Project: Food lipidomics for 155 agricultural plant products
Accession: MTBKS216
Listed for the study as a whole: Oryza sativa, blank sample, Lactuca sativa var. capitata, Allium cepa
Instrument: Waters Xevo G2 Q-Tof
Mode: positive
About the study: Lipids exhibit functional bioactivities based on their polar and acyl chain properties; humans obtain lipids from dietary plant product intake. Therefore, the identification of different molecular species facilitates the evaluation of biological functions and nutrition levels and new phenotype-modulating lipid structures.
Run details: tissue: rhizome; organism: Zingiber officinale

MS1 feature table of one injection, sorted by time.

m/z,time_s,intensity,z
279.158,586,4.4e2,-
338.342,586,3.8e2,-
155.118,586,4.1e2,-
1431.156,586,3.4e2,-
907.852,586,9.2e2,-
1039.011,586,6.2e2,-
691.519,586,4.2e2,-
1022.732,586,4.0e2,-
170.130,587,9.8e2,-
171.147,587,4.7e2,-
111.089,587,3.4e2,-
188.957,587,9.3e2,-
758.568,588,6.9e2,-
715.497,588,5.0e2,-
114.085,588,4.3e2,-
691.507,588,4.0e2,-
982.883,588,1.2e3,1
907.838,588,6.9e2,-
714.509,588,6.6e2,-
982.714,588,4.2e2,-
906.847,588,1.1e3,-
188.963,588,3.7e2,-
188.951,588,3.4e2,-
998.717,589,4.7e2,1
392.289,589,4.1e2,-
688.472,589,5.0e2,-
1038.989,589,4.3e2,-
697.460,589,3.9e2,-
575.506,589,6.2e2,-
716.527,589,3.3e2,-
690.506,590,1.3e3,-
188.958,590,6.1e2,-
207.164,590,3.8e2,-
697.484,590,3.4e2,1
982.720,590,4.0e2,-
171.147,590,4.6e2,-
716.513,590,4.5e2,-
190.960,591,7.0e2,-
151.121,591,5.5e2,-
695.467,591,4.5e2,-
980.742,591,4.2e2,-
758.560,591,3.8e2,-
906.857,591,3.6e2,-
392.282,591,4.4e2,-
970.875,591,9.9e2,-
188.962,592,4.6e2,-
998.711,592,4.0e2,-
719.469,592,3.7e2,-
971.882,592,6.4e2,-
149.929,592,5.8e2,-
170.157,592,3.2e2,-
980.699,593,6.4e2,-
714.505,593,8.1e2,-
427.376,593,5.1e2,-
301.218,593,3.9e2,-
125.111,593,3.5e2,-
188.954,593,6.7e2,-
279.158,593,3.8e2,-
906.877,593,4.3e2,-
974.877,594,5.6e2,-
167.035,594,4.3e2,-
998.730,594,3.4e2,-
973.898,594,3.3e2,-
1038.995,595,7.1e2,1
970.889,595,4.8e2,1
397.386,595,8.8e2,-
715.525,595,3.7e2,-
758.554,595,3.4e2,-
137.111,595,4.2e2,-
973.886,595,3.8e2,-
301.214,595,3.7e2,-
695.473,595,3.3e2,-
932.866,596,1.8e3,1
934.876,596,5.8e2,-
575.507,596,7.3e2,-
190.953,596,4.9e2,-
397.378,596,6.6e2,1
190.963,596,5.8e2,-
151.124,596,3.5e2,-
155.119,597,4.7e2,-
279.156,597,3.4e2,-
715.507,597,3.3e2,-
111.092,598,7.0e2,-
716.531,598,5.0e2,-
199.171,598,4.1e2,-
391.284,598,1.5e3,1
783.574,598,3.4e2,-
998.725,599,5.2e2,-
691.514,599,5.5e2,-
188.959,599,1.1e3,-
575.499,599,9.1e2,-
983.735,599,4.2e2,-
958.878,599,3.5e2,-
183.146,600,5.9e2,-
171.138,600,3.4e2,-
715.533,600,3.4e2,-
392.293,601,3.4e2,-
170.129,601,9.3e2,-
279.085,601,5.6e2,-
1004.213,601,3.4e2,-
301.216,601,4.9e2,-
982.716,602,6.1e2,-
959.854,602,4.2e2,-
392.280,602,5.2e2,-
188.962,602,9.3e2,-
111.094,602,5.0e2,-
782.561,602,4.3e2,-
114.092,602,3.7e2,-
715.505,602,3.3e2,-
998.696,603,4.5e2,-
391.282,603,1.5e3,-
169.134,603,1.1e3,-
958.863,603,5.3e2,-
139.125,603,4.0e2,-
576.503,603,3.9e2,-
338.342,603,3.3e2,-
171.151,604,4.4e2,-
575.502,604,5.2e2,-
139.123,605,3.9e2,-
279.157,605,3.5e2,-
690.489,605,5.9e2,-
183.150,605,4.3e2,-
158.157,605,3.7e2,-
279.087,605,3.4e2,-
690.508,605,1.0e3,-
125.108,606,5.2e2,-
1026.942,606,3.6e2,-
984.894,606,1.6e3,1
1026.921,606,6.0e2,-
155.116,606,3.9e2,-
959.873,607,3.8e2,-
147.929,607,7.5e2,-
128.107,607,6.2e2,-
171.143,607,5.5e2,-
301.216,607,3.7e2,-
129.102,607,6.4e2,-
1027.938,607,4.0e2,-
759.576,607,3.3e2,-
169.132,607,8.0e2,-
391.282,608,1.9e3,-
188.956,608,6.4e2,-
199.172,608,3.5e2,-
151.125,608,3.8e2,-
129.105,609,3.9e2,-
156.135,609,3.5e2,-
691.509,609,3.3e2,-
149.932,609,1.0e3,-
427.384,609,5.0e2,1
716.519,609,4.0e2,-
170.125,609,1.4e3,-
392.286,609,4.8e2,-
301.219,609,3.9e2,-
946.870,610,1.0e3,-
575.502,610,6.5e2,-
183.150,610,4.6e2,-
169.133,610,9.6e2,-
147.932,611,1.0e3,-
947.879,611,5.6e2,1
690.495,611,8.3e2,-
171.147,611,7.7e2,-
695.450,611,6.1e2,-
947.863,611,5.6e2,-
149.017,611,3.5e2,-
714.490,611,5.2e2,-
783.541,611,4.3e2,-
147.935,612,9.0e2,-
690.504,612,8.0e2,1
142.122,612,3.9e2,-
427.382,613,4.8e2,-
167.035,613,3.9e2,-
155.120,613,3.3e2,-
170.129,613,8.9e2,-
908.849,613,5.7e2,-
983.738,613,4.3e2,-
149.928,613,9.2e2,-
758.578,613,5.8e2,-
982.734,614,4.4e2,-
714.494,614,5.7e2,-
301.213,614,4.7e2,-
980.687,614,3.5e2,-
759.580,615,4.8e2,-
125.110,615,7.6e2,-
169.136,615,7.4e2,-
714.505,616,8.2e2,-
909.864,616,4.3e2,-
151.122,616,6.8e2,-
759.541,616,3.4e2,-
149.930,616,8.2e2,-
691.510,616,4.0e2,-
1052.953,616,3.5e2,-
129.105,616,3.4e2,-
190.961,617,6.5e2,-
190.957,617,8.8e2,-
128.105,617,4.8e2,-
908.861,617,3.5e2,-
782.566,617,3.4e2,-
251.185,617,4.1e2,-
983.714,617,4.8e2,-
279.156,617,4.8e2,-
301.213,617,4.5e2,-
